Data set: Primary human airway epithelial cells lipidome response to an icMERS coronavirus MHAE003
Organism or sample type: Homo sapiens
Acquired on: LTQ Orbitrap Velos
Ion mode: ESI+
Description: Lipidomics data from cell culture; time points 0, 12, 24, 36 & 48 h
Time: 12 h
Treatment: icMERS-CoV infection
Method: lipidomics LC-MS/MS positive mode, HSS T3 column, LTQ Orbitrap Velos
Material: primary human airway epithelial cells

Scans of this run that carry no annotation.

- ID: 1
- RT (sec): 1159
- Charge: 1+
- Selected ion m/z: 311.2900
109.134 : 100, 123.164 : 59, 125.153 : 25, 127.116 : 24, 137.172 : 43, 139.169 : 6, 149.196 : 22, 167.206 : 11
169.212 : 17, 177.101 : 14, 294.323 : 7
END

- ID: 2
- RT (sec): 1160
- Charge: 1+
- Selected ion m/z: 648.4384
174.213 : 13, 184.137 : 27, 489.480 : 9, 490.588 : 20, 492.660 : 31, 493.578 : 27, 505.476 : 6, 534.629 : 8
535.617 : 100, 536.585 : 81, 537.422 : 5, 561.673 : 9, 562.738 : 5, 585.622 : 5, 588.555 : 22, 590.685 : 15
591.771 : 5, 612.874 : 5, 616.794 : 7, 629.682 : 7, 630.724 : 66, 631.667 : 54
END

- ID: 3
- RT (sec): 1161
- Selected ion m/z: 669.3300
116.968 : 13, 124.157 : 8, 140.143 : 31, 175.991 : 8, 178.227 : 9, 195.036 : 100, 210.127 : 8, 233.154 : 9
250.760 : 8, 283.005 : 8, 427.017 : 8, 438.067 : 8, 455.127 : 9, 537.407 : 8, 556.421 : 25, 557.165 : 11
557.424 : 24, 596.503 : 22, 609.475 : 26, 613.232 : 15, 624.337 : 12, 653.520 : 14
END

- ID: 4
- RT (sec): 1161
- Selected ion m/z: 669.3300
195.147 : 100, 556.658 : 19, 557.669 : 27, 581.676 : 9, 593.723 : 5, 595.585 : 9, 596.819 : 8, 609.647 : 14
611.643 : 9, 613.495 : 18, 621.463 : 12, 624.663 : 8, 637.718 : 5, 650.750 : 11, 651.649 : 32, 652.636 : 7
653.760 : 8, 654.785 : 4, 658.069 : 4
END

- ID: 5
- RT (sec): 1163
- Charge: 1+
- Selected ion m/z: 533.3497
255.252 : 67, 256.032 : 10, 294.962 : 8, 378.956 : 10, 380.364 : 23, 386.323 : 22, 393.445 : 15, 406.323 : 14
407.331 : 14, 418.440 : 23, 430.944 : 10, 439.470 : 12, 473.528 : 10, 476.000 : 19, 477.095 : 100, 477.717 : 20
480.530 : 11, 496.362 : 13, 515.567 : 70, 516.687 : 22, 518.699 : 10, 525.045 : 27
END

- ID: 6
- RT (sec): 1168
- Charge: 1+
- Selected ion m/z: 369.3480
109.120 : 12, 149.052 : 13, 163.206 : 8, 177.215 : 9, 183.786 : 11, 229.262 : 28, 243.298 : 7, 247.282 : 21
257.056 : 16, 271.280 : 8, 281.333 : 19, 295.296 : 20, 313.351 : 59, 325.356 : 12, 327.357 : 67, 337.418 : 13
352.399 : 100
END

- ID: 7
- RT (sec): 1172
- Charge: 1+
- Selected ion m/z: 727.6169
255.282 : 14, 256.281 : 5, 476.492 : 19, 588.650 : 100, 615.665 : 56, 709.678 : 16, 710.668 : 44
END

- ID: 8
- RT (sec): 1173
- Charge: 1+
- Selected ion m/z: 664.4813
508.448 : 6, 509.564 : 11, 519.413 : 5, 533.573 : 5, 534.599 : 8, 550.633 : 15, 551.540 : 53, 552.535 : 77
562.597 : 11, 580.507 : 6, 604.650 : 5, 605.713 : 15, 606.563 : 73, 607.641 : 16, 608.582 : 100, 616.703 : 9
617.751 : 6, 629.690 : 6, 645.757 : 9, 646.634 : 49, 647.580 : 22, 653.076 : 13
END

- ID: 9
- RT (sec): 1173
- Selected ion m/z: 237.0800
116.968 : 53, 134.979 : 8, 195.036 : 100, 237.084 : 12
END

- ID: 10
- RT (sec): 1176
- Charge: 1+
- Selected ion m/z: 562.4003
365.272 : 19, 417.498 : 10, 418.495 : 19, 459.530 : 5, 476.582 : 11, 486.576 : 5, 488.774 : 6, 495.857 : 5
499.535 : 13, 502.593 : 12, 503.615 : 11, 504.536 : 13, 506.394 : 14, 517.594 : 11, 518.778 : 6, 526.784 : 9
527.591 : 9, 532.701 : 12, 543.634 : 18, 544.582 : 100, 545.542 : 50, 551.287 : 5
END

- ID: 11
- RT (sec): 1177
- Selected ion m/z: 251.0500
107.111 : 8, 109.064 : 8, 123.129 : 57, 124.144 : 9, 125.142 : 33, 129.137 : 7, 136.143 : 5, 140.143 : 7
154.187 : 100, 165.213 : 7, 175.225 : 11, 186.193 : 5, 187.020 : 5, 191.237 : 32, 209.268 : 34, 223.202 : 8
232.247 : 25
END

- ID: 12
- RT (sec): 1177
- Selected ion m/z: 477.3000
364.353 : 6, 365.300 : 8, 419.478 : 6, 420.430 : 35, 421.414 : 100, 459.548 : 12
END

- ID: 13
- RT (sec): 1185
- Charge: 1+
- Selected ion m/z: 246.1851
88.013 : 7, 109.008 : 15, 132.978 : 6, 135.083 : 16, 168.838 : 15, 171.853 : 38, 188.139 : 29, 191.063 : 6
197.914 : 8, 199.079 : 5, 211.099 : 32, 220.770 : 9, 229.285 : 100
END

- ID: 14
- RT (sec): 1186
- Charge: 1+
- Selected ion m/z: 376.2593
165.211 : 4, 274.280 : 5, 290.348 : 4, 292.358 : 7, 293.296 : 43, 302.323 : 25, 303.327 : 7, 315.906 : 4
358.398 : 100, 359.300 : 19
END

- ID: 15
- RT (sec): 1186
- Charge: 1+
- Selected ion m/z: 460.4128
140.144 : 36, 146.982 : 6, 209.151 : 3, 292.202 : 2, 313.274 : 2, 314.277 : 3, 321.276 : 15, 347.292 : 7
348.287 : 20, 460.413 : 100
END

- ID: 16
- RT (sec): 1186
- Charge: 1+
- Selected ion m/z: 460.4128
140.150 : 8, 321.325 : 34, 347.383 : 10, 348.365 : 100, 397.452 : 4, 403.663 : 5, 404.332 : 11, 415.452 : 9
442.461 : 23, 443.470 : 11
END

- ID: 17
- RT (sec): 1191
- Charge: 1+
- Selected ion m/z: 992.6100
104.107 : 83, 105.110 : 9, 184.073 : 100, 185.077 : 10, 478.328 : 10, 479.333 : 11, 496.340 : 74, 497.342 : 71
END

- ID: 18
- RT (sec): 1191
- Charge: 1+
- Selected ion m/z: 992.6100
478.495 : 18, 479.488 : 15, 496.517 : 100, 497.540 : 92, 510.570 : 7, 511.534 : 7, 599.595 : 34, 600.631 : 32
END

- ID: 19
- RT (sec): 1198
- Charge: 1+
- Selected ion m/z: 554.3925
314.213 : 8, 481.271 : 16, 491.536 : 15, 495.507 : 6, 496.473 : 100, 497.737 : 8, 498.449 : 6, 508.567 : 6
509.585 : 14, 511.477 : 7, 519.622 : 9, 535.658 : 9, 536.601 : 33, 537.564 : 43, 545.824 : 5
END

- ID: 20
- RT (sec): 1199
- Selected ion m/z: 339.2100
111.147 : 10, 123.137 : 12, 125.117 : 14, 149.164 : 22, 165.167 : 9, 166.202 : 12, 195.234 : 26, 217.246 : 29
221.282 : 9, 255.282 : 39, 265.314 : 28, 269.296 : 16, 279.237 : 71, 280.250 : 14, 283.251 : 100, 293.348 : 63
306.727 : 8, 322.382 : 92
END

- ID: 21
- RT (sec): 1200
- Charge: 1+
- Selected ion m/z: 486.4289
140.163 : 10, 347.423 : 21, 374.444 : 100, 423.500 : 17, 426.490 : 8, 441.491 : 17, 451.417 : 5, 468.565 : 34
469.545 : 21
END

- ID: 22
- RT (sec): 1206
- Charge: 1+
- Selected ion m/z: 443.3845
207.201 : 4, 265.249 : 4, 300.204 : 6, 321.320 : 7, 331.271 : 6, 369.455 : 4, 383.329 : 12, 385.420 : 9
387.319 : 47, 397.471 : 15, 398.476 : 17, 399.447 : 7, 407.423 : 10, 411.478 : 5, 415.428 : 5, 425.426 : 100
426.447 : 25
END

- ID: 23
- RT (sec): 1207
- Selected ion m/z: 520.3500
104.107 : 17, 105.110 : 5, 363.172 : 93, 419.234 : 100, 460.252 : 10, 461.254 : 21, 475.297 : 38
END

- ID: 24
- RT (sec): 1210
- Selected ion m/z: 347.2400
149.073 : 6, 191.177 : 4, 193.129 : 4, 207.244 : 6, 225.273 : 6, 235.228 : 28, 263.300 : 4, 291.193 : 100
291.852 : 5, 301.311 : 4, 311.349 : 4, 319.300 : 12, 328.407 : 12, 329.377 : 70, 330.370 : 9
END

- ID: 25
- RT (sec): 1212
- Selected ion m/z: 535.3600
104.107 : 40, 127.056 : 9, 149.060 : 11, 184.072 : 34, 205.066 : 16, 261.083 : 8, 293.787 : 10, 310.767 : 9
314.704 : 10, 344.047 : 9, 362.165 : 10, 362.261 : 11, 419.225 : 15, 422.287 : 100, 423.289 : 57, 434.217 : 18
437.086 : 15, 476.224 : 15, 479.135 : 15, 479.255 : 12, 490.279 : 31, 493.149 : 30
END

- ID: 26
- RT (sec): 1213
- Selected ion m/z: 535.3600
421.417 : 4, 422.445 : 45, 423.417 : 18, 448.441 : 7, 475.396 : 100, 476.387 : 11, 477.490 : 7, 479.299 : 8
489.422 : 8, 490.470 : 16, 499.502 : 5, 516.582 : 12, 517.541 : 33, 518.463 : 6
END

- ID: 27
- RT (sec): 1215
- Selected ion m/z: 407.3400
89.073 : 11, 133.076 : 50, 151.103 : 6, 177.116 : 19, 213.207 : 5, 221.152 : 11, 239.165 : 100, 239.857 : 6
257.302 : 52, 285.247 : 14, 301.304 : 42, 319.368 : 10, 335.318 : 47, 347.416 : 19, 349.392 : 17, 351.401 : 8
361.364 : 6, 363.427 : 13, 371.421 : 8, 388.437 : 13, 389.414 : 97, 390.362 : 7
END

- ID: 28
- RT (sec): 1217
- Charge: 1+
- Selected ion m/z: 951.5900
251.048 : 5, 307.110 : 24, 308.113 : 21, 363.172 : 100, 364.175 : 89, 365.179 : 33, 419.235 : 21, 420.238 : 26
421.241 : 11
END

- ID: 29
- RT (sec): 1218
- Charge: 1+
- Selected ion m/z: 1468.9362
508.828 : 8, 567.751 : 8, 646.035 : 15, 758.514 : 13, 960.473 : 9, 993.921 : 86, 994.977 : 74, 1004.480 : 12
1025.533 : 10, 1122.563 : 9, 1201.636 : 9, 1249.064 : 16, 1287.554 : 10, 1334.747 : 18, 1355.873 : 9, 1409.049 : 10
1410.328 : 10, 1412.322 : 32, 1413.343 : 100, 1416.955 : 8, 1420.236 : 9, 1451.091 : 10
END

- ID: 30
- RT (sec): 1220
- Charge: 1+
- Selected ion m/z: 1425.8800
392.001 : 15, 455.987 : 25, 490.721 : 14, 495.509 : 21, 501.507 : 20, 659.724 : 21, 674.336 : 21, 705.734 : 15
763.474 : 13, 782.967 : 21, 823.144 : 15, 877.090 : 14, 927.142 : 20, 929.959 : 27, 1147.317 : 14, 1220.156 : 17
1269.505 : 14, 1330.562 : 14, 1345.605 : 13, 1399.207 : 25, 1403.250 : 100, 1413.460 : 19
END

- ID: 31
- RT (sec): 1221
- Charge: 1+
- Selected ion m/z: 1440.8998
426.515 : 21, 937.239 : 32, 950.941 : 36, 966.792 : 100, 1009.588 : 33, 1068.344 : 27, 1091.615 : 50, 1198.271 : 27
1214.497 : 21, 1219.807 : 28, 1233.356 : 39, 1251.841 : 27, 1294.382 : 21, 1333.097 : 24, 1365.328 : 21, 1377.102 : 40
1379.106 : 45, 1380.406 : 31, 1405.023 : 45, 1416.449 : 26, 1418.979 : 22, 1434.616 : 40
END

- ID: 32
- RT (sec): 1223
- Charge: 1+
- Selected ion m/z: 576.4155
281.309 : 12, 393.421 : 31, 419.476 : 7, 463.471 : 59, 464.470 : 100, 475.534 : 52, 477.499 : 82, 513.555 : 9
517.597 : 27, 519.465 : 17, 521.412 : 9, 530.693 : 11, 531.591 : 19, 540.579 : 13, 541.413 : 14, 544.094 : 9
546.685 : 8, 548.692 : 8, 557.613 : 22, 558.502 : 66, 559.481 : 28, 565.319 : 12
END

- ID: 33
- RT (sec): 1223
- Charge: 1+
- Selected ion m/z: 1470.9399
677.877 : 21, 956.426 : 34, 960.195 : 25, 990.466 : 23, 995.793 : 58, 996.883 : 65, 997.674 : 37, 1026.083 : 38
1038.122 : 20, 1039.629 : 29, 1121.641 : 40, 1138.616 : 28, 1198.493 : 26, 1274.702 : 43, 1295.915 : 100, 1359.984 : 28
1363.213 : 26, 1378.163 : 32, 1406.092 : 78, 1422.861 : 22, 1447.134 : 39, 1467.659 : 31
END

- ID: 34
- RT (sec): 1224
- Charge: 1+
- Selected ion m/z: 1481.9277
302.233 : 6, 799.894 : 5, 850.825 : 6, 1004.789 : 8, 1007.767 : 100, 1134.206 : 9, 1200.315 : 8, 1240.520 : 10
1271.007 : 8, 1284.073 : 13, 1297.311 : 6, 1310.074 : 6, 1345.976 : 9, 1367.917 : 5, 1408.927 : 8, 1421.401 : 6
1425.174 : 5, 1430.900 : 6, 1455.435 : 5, 1462.097 : 6, 1465.271 : 10, 1472.762 : 8
END

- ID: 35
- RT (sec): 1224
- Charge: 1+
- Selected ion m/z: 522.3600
184.135 : 69, 415.227 : 5, 420.427 : 8, 421.381 : 13, 475.513 : 4, 476.502 : 38, 477.484 : 100, 504.526 : 97
505.530 : 6
END

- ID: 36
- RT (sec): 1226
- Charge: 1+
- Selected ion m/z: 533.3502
121.938 : 9, 343.356 : 4, 369.100 : 4, 373.360 : 6, 391.749 : 12, 392.401 : 100, 393.069 : 5, 420.430 : 8
421.438 : 28, 439.109 : 7, 455.498 : 7, 469.708 : 6, 475.564 : 15, 476.584 : 7, 477.471 : 19, 497.707 : 4
515.709 : 27, 521.736 : 12, 525.085 : 23
END

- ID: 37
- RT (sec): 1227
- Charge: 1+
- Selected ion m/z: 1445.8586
734.684 : 6, 803.532 : 7, 859.687 : 5, 881.472 : 5, 911.731 : 5, 915.816 : 23, 916.880 : 18, 971.814 : 34
972.884 : 36, 989.713 : 7, 990.604 : 6, 1234.969 : 12, 1239.968 : 6, 1335.114 : 21, 1349.899 : 6, 1357.491 : 6
1390.183 : 77, 1391.209 : 100, 1408.104 : 6, 1414.328 : 9, 1415.261 : 9, 1436.501 : 5
END

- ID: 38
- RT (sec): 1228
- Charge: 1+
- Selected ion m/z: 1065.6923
591.701 : 33, 613.592 : 29, 635.589 : 30, 672.570 : 27, 710.903 : 30, 735.799 : 45, 760.650 : 32, 761.840 : 50
793.734 : 45, 873.688 : 36, 908.000 : 50, 952.667 : 42, 968.088 : 48, 980.436 : 68, 1005.948 : 52, 1007.893 : 100
1017.218 : 31, 1034.307 : 35, 1035.853 : 35, 1046.367 : 31, 1047.796 : 83, 1050.241 : 30
END

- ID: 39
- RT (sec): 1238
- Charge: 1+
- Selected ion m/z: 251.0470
111.106 : 16, 112.082 : 7, 121.071 : 7, 137.162 : 41, 149.173 : 33, 151.170 : 16, 152.144 : 6, 153.193 : 24
154.167 : 100, 163.210 : 18, 166.178 : 4, 175.190 : 13, 180.153 : 11, 191.223 : 29, 193.229 : 34, 194.157 : 26
195.170 : 19, 205.257 : 15, 215.231 : 15, 223.157 : 9, 234.227 : 20
END

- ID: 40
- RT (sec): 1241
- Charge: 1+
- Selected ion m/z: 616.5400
460.655 : 12, 475.657 : 21, 501.841 : 7, 502.724 : 100, 504.585 : 76, 505.351 : 5, 543.733 : 5, 600.773 : 9
END

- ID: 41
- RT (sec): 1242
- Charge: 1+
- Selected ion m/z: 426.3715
157.064 : 5, 201.092 : 11, 255.287 : 9, 269.316 : 12, 281.311 : 5, 282.341 : 4, 296.368 : 4, 310.697 : 6
324.373 : 4, 350.736 : 5, 367.444 : 71, 369.702 : 13, 381.465 : 41, 390.365 : 5, 394.375 : 12, 409.486 : 100
411.458 : 6, 418.257 : 5
END

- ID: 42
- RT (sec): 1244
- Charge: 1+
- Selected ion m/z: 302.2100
141.072 : 6, 158.205 : 6, 175.156 : 6, 189.210 : 34, 246.075 : 100, 246.946 : 12, 259.931 : 17, 265.703 : 27
267.083 : 26, 294.006 : 12, 295.246 : 8
END

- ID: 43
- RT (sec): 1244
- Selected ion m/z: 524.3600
184.183 : 23, 185.185 : 6, 186.090 : 4, 463.447 : 7, 505.577 : 60, 506.582 : 100
END

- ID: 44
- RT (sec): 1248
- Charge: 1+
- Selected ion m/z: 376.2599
123.141 : 5, 163.176 : 8, 204.189 : 5, 218.234 : 6, 235.259 : 7, 263.323 : 5, 291.358 : 4, 292.319 : 9
293.290 : 26, 302.289 : 19, 316.371 : 5, 318.322 : 7, 319.316 : 6, 320.339 : 16, 332.343 : 4, 357.432 : 13
358.403 : 100, 359.424 : 16
END

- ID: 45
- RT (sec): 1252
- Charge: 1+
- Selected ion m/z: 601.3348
283.339 : 6, 341.416 : 14, 415.380 : 8, 460.549 : 8, 487.532 : 21, 488.546 : 54, 489.524 : 29, 502.353 : 7
525.588 : 6, 527.525 : 6, 541.533 : 16, 543.542 : 11, 544.584 : 9, 545.444 : 8, 556.621 : 6, 565.558 : 15
582.566 : 16, 583.582 : 100, 584.603 : 41, 585.498 : 7, 589.963 : 29, 592.852 : 12
END

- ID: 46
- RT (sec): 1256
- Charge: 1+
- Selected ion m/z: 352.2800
163.176 : 100, 163.825 : 13, 208.167 : 16, 230.236 : 5, 240.298 : 13
END

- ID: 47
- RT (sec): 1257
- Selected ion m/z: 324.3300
122.132 : 7, 124.167 : 6, 170.209 : 22, 191.898 : 10, 193.061 : 7, 213.235 : 5, 241.149 : 7, 268.283 : 98
275.316 : 6, 293.917 : 11, 297.308 : 8, 307.383 : 100
END

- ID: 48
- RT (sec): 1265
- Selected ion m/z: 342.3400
299.314 : 13, 324.326 : 100, 342.341 : 63
END

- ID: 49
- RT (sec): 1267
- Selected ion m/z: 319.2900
89.078 : 14, 133.069 : 20, 151.124 : 100, 179.147 : 6, 235.231 : 5, 263.238 : 5, 273.308 : 6, 301.339 : 61
END

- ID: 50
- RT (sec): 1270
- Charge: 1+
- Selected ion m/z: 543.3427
215.234 : 100, 216.205 : 13, 260.265 : 9, 284.317 : 41, 285.297 : 6, 421.497 : 6, 440.527 : 6, 441.473 : 5
455.738 : 5, 459.474 : 4, 480.576 : 6, 485.588 : 16, 487.349 : 28, 498.468 : 6, 499.527 : 5, 509.788 : 6
512.856 : 4, 514.603 : 5, 524.823 : 19, 525.552 : 45, 526.468 : 13, 535.039 : 5
END

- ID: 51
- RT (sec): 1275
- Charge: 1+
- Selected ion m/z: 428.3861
204.208 : 5, 209.122 : 4, 220.194 : 4, 270.305 : 8, 271.315 : 7, 285.212 : 59, 285.972 : 5, 301.370 : 5
302.364 : 5, 315.886 : 5, 318.901 : 10, 341.267 : 12, 351.391 : 4, 354.364 : 5, 365.429 : 51, 369.374 : 5
372.412 : 12, 384.460 : 5, 396.428 : 8, 400.419 : 4, 410.453 : 100, 411.399 : 63
END

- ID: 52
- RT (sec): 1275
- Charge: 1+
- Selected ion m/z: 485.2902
133.154 : 100, 139.010 : 4, 147.109 : 9, 151.099 : 5, 169.174 : 14, 187.202 : 10, 243.254 : 5, 285.340 : 5
303.326 : 4, 315.338 : 4, 333.279 : 19, 335.369 : 10, 351.336 : 51, 425.446 : 5, 429.148 : 20, 439.515 : 8
440.523 : 5, 441.464 : 6, 449.345 : 5, 467.517 : 35, 468.534 : 9
END

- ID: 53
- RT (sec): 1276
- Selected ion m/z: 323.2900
95.089 : 13, 141.174 : 12, 149.191 : 25, 151.159 : 18, 155.200 : 9, 169.144 : 11, 197.148 : 25, 201.239 : 57
209.153 : 11, 211.266 : 27, 267.303 : 100, 268.207 : 12, 287.352 : 98, 295.311 : 33, 306.368 : 25
END

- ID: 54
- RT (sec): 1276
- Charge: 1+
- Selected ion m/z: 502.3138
120.966 : 13, 140.144 : 11, 164.008 : 4, 195.003 : 11, 339.290 : 36, 348.288 : 4, 379.282 : 6, 389.291 : 6
441.238 : 16, 459.249 : 100
END

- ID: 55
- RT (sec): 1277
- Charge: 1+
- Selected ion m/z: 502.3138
389.471 : 4, 441.434 : 100, 459.433 : 87, 484.519 : 27, 485.495 : 16
END

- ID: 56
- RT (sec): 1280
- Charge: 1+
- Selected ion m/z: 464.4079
197.220 : 6, 352.413 : 100, 353.071 : 7, 408.496 : 4, 445.531 : 11, 446.518 : 23, 447.395 : 9
END

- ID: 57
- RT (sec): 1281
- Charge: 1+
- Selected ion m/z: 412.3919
269.293 : 28, 289.358 : 10, 309.259 : 11, 353.403 : 6, 356.214 : 12, 395.479 : 100
END

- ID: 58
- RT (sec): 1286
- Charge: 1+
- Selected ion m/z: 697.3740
637.686 : 4, 638.921 : 6, 639.586 : 100, 640.641 : 4, 679.696 : 22, 680.621 : 10
END

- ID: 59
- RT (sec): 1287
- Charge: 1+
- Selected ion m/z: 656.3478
199.203 : 7, 463.474 : 22, 503.615 : 6, 543.741 : 9, 544.579 : 45, 570.715 : 25, 571.671 : 12, 581.378 : 27
593.653 : 7, 595.850 : 12, 596.715 : 12, 597.636 : 14, 598.728 : 17, 599.724 : 9, 600.662 : 8, 605.539 : 10
610.649 : 17, 611.641 : 52, 621.724 : 12, 637.864 : 10, 638.667 : 38, 639.577 : 100
END

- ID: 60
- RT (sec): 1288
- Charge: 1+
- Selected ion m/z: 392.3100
221.247 : 18, 222.265 : 10, 238.257 : 5, 250.300 : 35, 264.301 : 6, 276.347 : 10, 290.316 : 6, 373.456 : 6
374.412 : 100, 375.397 : 14
END
